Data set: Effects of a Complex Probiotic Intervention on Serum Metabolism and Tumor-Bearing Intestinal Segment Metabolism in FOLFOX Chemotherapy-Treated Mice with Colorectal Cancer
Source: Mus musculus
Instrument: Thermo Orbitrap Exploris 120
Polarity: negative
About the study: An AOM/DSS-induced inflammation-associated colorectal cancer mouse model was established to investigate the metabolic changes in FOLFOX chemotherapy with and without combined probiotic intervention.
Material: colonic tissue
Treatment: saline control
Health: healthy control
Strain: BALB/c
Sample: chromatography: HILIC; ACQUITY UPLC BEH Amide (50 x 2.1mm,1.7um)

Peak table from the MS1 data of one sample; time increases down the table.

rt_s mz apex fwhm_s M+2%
182 1082.686 2.0e5 3 -
182 206.066 2.0e5 3 -
182 1124.612 2.0e5 3 -
182 824.721 2.0e5 6 104
182 592.831 1.9e5 3 -
182 738.282 1.9e5 3 -
182 249.025 1.9e5 4 -
182 453.894 1.8e5 3 -
182 424.992 1.8e5 3 -
182 237.061 1.8e5 3 -
182 804.753 1.8e5 3 -
182 689.297 1.8e5 3 -
182 159.029 1.8e5 9 -
182 510.883 1.8e5 4 -
182 246.020 1.7e5 3 -
182 837.253 1.6e5 3 -
182 1103.645 1.6e5 3 -
182 744.775 1.6e5 5 -
182 170.969 1.5e5 4 -
182 76.313 1.5e5 4 -
182 739.276 1.4e5 3 -
182 842.751 1.4e5 5 -
182 1025.637 1.3e5 5 -
182 1073.637 1.3e5 3 -
182 131.034 1.3e5 29 -
182 759.242 1.3e5 7 -
182 144.973 1.2e5 4 -
182 1006.172 1.2e5 3 -
182 690.283 1.2e5 4 -
182 212.957 1.1e5 7 -
182 640.800 1.1e5 7 -
182 748.823 1.1e5 5 -
182 181.071 1.1e5 5 -
183 884.745 5.7e5 4 -
183 219.098 5.4e5 3 -
183 758.744 3.1e5 6 -
183 190.035 3.0e5 3 -
183 739.769 2.4e5 5 -
183 986.687 2.3e5 5 -
183 657.787 1.9e5 5 -
183 740.760 1.8e5 5 -
183 189.066 1.6e5 6 -
183 494.852 1.4e5 9 -
183 926.664 1.3e5 7 -
183 758.252 1.3e5 5 -
183 1056.642 1.1e5 3 -
183 749.764 1.1e5 5 -
183 710.250 1.1e5 9 -
183 134.047 4.5e5 5 -
183 708.763 3.2e5 5 -
183 137.996 3.0e5 11 -
183 659.774 2.9e5 6 -
183 858.707 1.7e5 7 -
183 202.938 1.6e5 4 -
183 746.828 1.5e5 6 -
183 776.726 1.4e5 4 -
183 630.767 1.4e5 9 -
183 660.273 1.1e5 8 -
183 777.718 1.1e5 7 -
184 114.980 5.5e5 10 -
184 709.755 2.5e5 6 -
184 660.766 2.2e5 7 -
184 888.707 2.0e5 7 -
184 646.797 1.8e5 9 -
184 727.741 1.4e5 7 -
184 678.748 1.4e5 7 -
184 778.712 1.3e5 5 -
184 608.800 1.3e5 6 -
184 629.763 1.2e5 5 -
184 1028.606 1.2e5 3 -
185 155.020 9.6e5 7 -
185 644.799 3.1e5 9 -
185 116.959 1.5e5 7 -
185 809.712 1.5e5 7 -
185 691.766 1.3e5 5 -
185 827.701 1.1e5 9 -
185 159.077 8.3e5 3 -
185 158.970 7.7e5 11 -
185 546.822 5.4e5 8 43
185 492.834 5.1e5 8 -
185 530.791 5.0e5 7 -
185 590.810 5.0e5 7 -
185 394.858 4.5e5 9 -
185 628.767 3.8e5 7 -
185 160.949 2.1e5 7 -
185 728.724 2.0e5 5 -
185 630.747 2.0e5 5 -
185 730.710 1.9e5 5 -
185 532.790 1.9e5 7 -
185 631.743 1.6e5 7 -
185 242.043 1.5e5 3 -
185 142.025 1.5e5 14 -
185 679.739 1.5e5 4 -
185 105.019 1.3e5 10 -
185 632.745 1.3e5 5 -
185 532.768 1.3e5 7 -
185 790.734 1.3e5 10 -
185 610.784 1.3e5 8 -
185 890.685 1.2e5 5 -
185 810.706 1.2e5 6 -
185 611.778 1.1e5 5 -
186 448.845 1.0e6 9 38
186 154.036 4.1e5 16 -
186 726.744 2.6e5 9 -
186 254.890 2.5e5 10 -
186 102.056 2.5e5 4 -
186 494.833 2.0e5 8 -
186 828.686 1.5e5 7 -
186 390.803 1.4e5 7 -
186 760.227 1.1e5 5 -
187 189.087 5.8e5 3 -
187 72.993 3.6e5 19 -
187 296.882 3.4e5 10 -
187 591.808 3.2e5 9 31
187 238.858 2.7e5 9 -
187 434.812 2.6e5 9 -
187 117.954 2.2e5 10 -
187 690.770 1.6e5 5 -
187 236.860 1.3e6 10 -
187 334.837 1.3e6 10 29
187 252.892 1.1e6 10 -
187 432.814 7.7e5 8 -
187 161.944 2.5e5 10 -
187 434.793 1.5e5 7 -
187 396.856 1.5e5 9 -
187 509.861 1.3e5 14 -
187 233.077 1.2e5 3 -
187 494.813 1.1e5 7 -
188 493.830 3.2e5 10 -
188 181.014 2.2e5 12 -
188 156.005 1.8e5 15 -
188 292.827 1.5e5 8 -
188 337.812 1.3e5 10 -
188 396.837 1.1e5 8 -
189 201.113 1.3e5 3 -
189 495.829 1.1e5 10 -
189 355.841 1.1e5 9 -
189 167.021 9.6e5 3 -
189 171.066 6.5e5 3 -
189 395.853 3.8e5 11 -
189 103.003 2.8e5 13 -
189 670.835 1.8e5 15 -
189 451.820 1.7e5 9 -
189 592.932 1.6e5 17 43
189 125.900 1.1e5 14 -
190 175.072 5.5e5 3 -
190 353.843 3.0e5 10 -
190 572.859 2.8e5 11 -
190 123.902 2.3e5 14 -
190 397.852 1.1e5 10 -
191 490.913 2.1e5 17 -
191 297.876 1.8e5 10 -
191 530.848 1.5e5 10 -
191 211.001 1.3e5 3 -
191 514.817 1.2e5 8 -
191 474.882 3.8e5 10 29
191 292.060 3.1e5 8 -
191 396.979 3.1e5 11 -
191 494.956 3.0e5 11 -
191 432.871 2.5e5 10 -
191 362.999 1.2e5 7 -
192 228.027 6.8e5 5 -
192 227.067 6.0e5 8 -
192 376.905 5.2e5 10 23
192 242.043 3.5e5 3 -
192 392.936 2.0e5 18 -
192 416.840 1.7e5 9 -
192 321.082 1.5e5 4 -
192 477.856 1.3e5 8 30
192 575.834 1.1e5 8 35
193 162.939 1.2e6 11 -
193 205.082 1.2e6 3 -
193 196.001 7.1e5 6 -
193 334.895 4.3e5 10 -
193 274.104 1.4e5 3 -
193 214.012 1.4e5 6 -
193 191.056 1.1e5 5 -
193 496.953 1.1e5 10 -
194 515.101 2.8e5 3 -
194 318.863 2.4e5 9 -
194 163.024 2.2e5 6 -
194 379.879 1.8e5 7 -
194 337.869 1.2e5 7 -
194 136.964 6.2e5 4 -
194 185.093 4.3e5 3 -
194 231.941 3.3e5 2 -
194 174.992 1.2e5 10 -
194 294.959 1.1e5 10 -
194 135.980 1.1e5 3 -
195 278.928 6.8e5 9 13
195 236.918 3.1e5 8 -
195 478.982 1.9e5 6 27
195 313.944 1.6e5 3 -
195 220.886 1.6e5 8 -
195 215.967 1.5e5 3 -
195 219.977 1.5e5 6 -
195 556.885 1.2e5 7 -
195 576.959 1.1e5 6 -
195 416.897 1.1e5 5 -
196 199.035 5.8e5 4 -
196 145.061 5.8e5 4 -
196 236.004 2.3e5 6 -
196 318.921 2.1e5 4 -
196 283.027 2.0e5 5 -
196 458.908 1.9e5 6 -
196 230.039 1.5e5 3 -
196 381.005 1.5e5 6 -
196 474.939 1.1e5 6 -
196 254.015 7.3e5 5 -
196 262.954 6.6e5 3 -
196 360.931 4.4e5 4 -
196 331.054 3.3e5 3 -
196 442.934 2.4e5 2 -
196 290.087 1.9e5 2 -
196 278.986 1.5e5 3 -
196 305.043 1.4e5 3 -
196 463.009 1.3e5 4 -
196 400.924 1.2e5 2 -
197 508.963 6.8e5 2 -
197 590.965 6.3e5 3 -
197 344.957 6.0e5 3 -
197 360.988 4.7e5 3 -
197 175.072 4.4e5 3 -
197 130.050 3.7e5 3 -
197 165.019 3.4e5 10 -
197 524.993 3.0e5 5 -
197 365.030 1.2e5 3 -
198 352.944 1.7e5 3 -
198 173.017 9.7e5 3 -
198 604.017 5.1e5 2 -
198 327.044 3.4e5 3 -
198 839.903 2.7e5 9 -
198 892.884 2.5e5 12 -
199 545.970 1.4e6 13 -
199 844.960 1.4e6 5 -
199 606.968 1.4e6 11 -
199 639.954 1.3e6 11 -
199 647.970 1.2e6 5 -
199 709.976 1.2e6 5 -
199 926.963 1.1e6 5 -
199 416.051 1.0e6 3 -
199 594.987 1.0e6 5 -
199 750.977 1.0e6 3 -
199 334.048 9.3e5 4 -
199 721.956 9.1e5 8 -
199 659.949 8.4e5 11 -
199 553.985 8.4e5 10 -
199 803.958 8.0e5 5 -
199 733.937 7.6e5 6 -
199 774.938 7.4e5 5 -
199 868.922 7.0e5 10 -
199 587.473 6.7e5 10 -
199 498.054 6.7e5 3 -
199 815.940 6.5e5 5 -
199 950.925 6.5e5 5 -
199 884.953 6.5e5 10 -
199 860.992 6.3e5 5 -
199 628.475 6.2e5 5 -
199 802.951 5.9e5 13 -
199 791.979 5.8e5 3 -
199 741.953 5.4e5 4 -
199 856.940 5.3e5 5 -
199 822.976 5.1e5 5 -
199 252.045 4.8e5 4 -
199 729.973 4.3e5 5 -
199 658.971 4.3e5 14 -
199 607.470 4.1e5 11 -
199 575.492 4.0e5 6 -
199 827.920 4.0e5 9 -
199 966.956 4.0e5 5 -
199 782.956 3.7e5 4 -
199 402.998 3.7e5 7 -
199 909.924 3.5e5 4 -
199 512.985 3.5e5 11 -
199 689.473 3.3e5 3 -
199 171.027 3.3e5 6 -
199 857.932 3.3e5 3 -
199 648.471 3.3e5 9 -
199 710.477 3.3e5 6 -
199 794.936 3.2e5 4 -
199 566.468 3.1e5 12 -
199 804.461 3.0e5 3 -
199 816.931 2.9e5 3 -
199 722.950 2.8e5 7 -
199 835.939 2.8e5 5 -
199 701.454 2.8e5 3 -
199 73.000 2.8e5 5 -
199 979.948 2.7e5 3 -
199 320.996 2.7e5 7 -
199 652.436 2.7e5 11 -
199 804.951 2.7e5 5 -
199 904.982 2.7e5 5 -
199 734.438 2.7e5 9 -
199 775.440 2.6e5 6 -
199 880.902 2.6e5 6 -
199 775.929 2.5e5 7 -
199 816.442 2.4e5 5 -
199 676.991 2.4e5 4 -
199 734.930 2.3e5 9 -
199 363.250 2.1e5 7 -
199 534.491 2.0e5 7 -
199 787.421 1.7e5 9 -
199 635.011 1.6e5 3 -
199 385.234 1.6e5 6 -
199 764.449 1.5e5 5 -
200 263.096 1.5e6 3 -
200 622.078 1.4e6 3 -
200 728.042 1.4e6 3 -
200 119.016 1.0e6 3 -
200 903.002 9.3e5 5 -
200 778.990 9.3e5 5 -
200 704.081 8.9e5 3 -
200 688.972 8.3e5 4 -
200 179.037 8.2e5 3 -
200 533.988 7.8e5 9 -
200 810.045 7.7e5 3 -
200 622.495 6.8e5 3 -
200 745.500 6.6e5 2 -
200 1008.967 6.3e5 4 -
200 291.006 6.1e5 3 -
200 373.009 5.9e5 3 -
200 704.499 5.9e5 3 -
200 675.477 5.9e5 3 -
200 635.989 5.9e5 5 -
200 669.476 5.7e5 5 -
200 621.507 5.1e5 3 -
200 389.999 4.9e5 3 -
200 892.048 4.9e5 2 -
200 616.494 4.6e5 5 -
200 985.005 4.4e5 3 -
200 553.009 4.0e5 5 -
200 798.482 4.0e5 3 -
200 722.458 3.7e5 5 -
200 657.496 3.7e5 5 -
200 681.457 3.5e5 10 -
200 832.980 3.5e5 3 -
200 595.489 3.4e5 4 -
200 897.944 3.4e5 5 -
200 763.459 3.2e5 4 -
200 750.024 3.2e5 3 -
200 455.012 3.1e5 3 -
200 810.463 3.1e5 3 -
200 485.001 3.1e5 7 -
200 82.004 3.0e5 4 -
200 751.478 3.0e5 4 -
200 769.462 2.9e5 3 -
200 651.517 2.9e5 3 -
200 753.935 2.8e5 11 -
200 209.004 2.7e5 3 -
200 166.983 2.7e5 4 -
200 554.487 2.5e5 9 -
200 116.972 2.5e5 6 -
200 1032.928 2.4e5 5 -
200 673.025 2.3e5 4 -
200 770.974 2.1e5 5 -
200 70.337 2.1e5 3 -
200 704.999 2.0e5 3 -
200 636.490 1.9e5 5 -
200 845.463 1.9e5 5 -
200 730.474 1.7e5 4 -
200 225.993 1.7e5 3 -
200 942.995 1.5e5 4 -
200 480.054 1.4e6 3 -
200 316.049 1.1e6 3 -
200 398.052 1.1e6 4 -
200 155.001 1.1e6 4 -
200 200.053 1.0e6 3 -
200 215.039 9.4e5 3 -
200 562.057 9.1e5 3 -
200 564.037 9.0e5 3 -
200 234.046 8.1e5 3 -
200 663.497 6.6e5 3 -
200 122.022 5.5e5 11 -
200 716.479 5.4e5 4 -
200 580.505 5.3e5 3 -
200 152.044 5.3e5 3 -
200 482.034 5.3e5 3 -
200 592.485 5.1e5 3 -
200 634.476 5.1e5 3 -
200 633.487 4.8e5 3 -
200 674.488 4.7e5 3 -
200 668.021 4.3e5 3 -
200 834.008 3.6e5 3 -
200 281.107 3.5e5 7 -
200 728.460 3.5e5 3 -
200 916.009 3.2e5 3 -
200 581.494 3.1e5 3 -
200 752.005 3.0e5 3 -
200 786.502 3.0e5 3 -
200 687.459 2.7e5 3 -
200 644.060 2.6e5 3 -
200 645.468 2.6e5 3 -
200 727.471 2.4e5 4 -
200 586.018 2.4e5 4 -
200 400.031 2.4e5 3 -
200 551.484 2.3e5 4 -
200 337.235 2.2e5 6 -
200 624.057 2.0e5 3 -
200 190.035 2.0e5 5 -
200 552.474 1.5e5 3 -
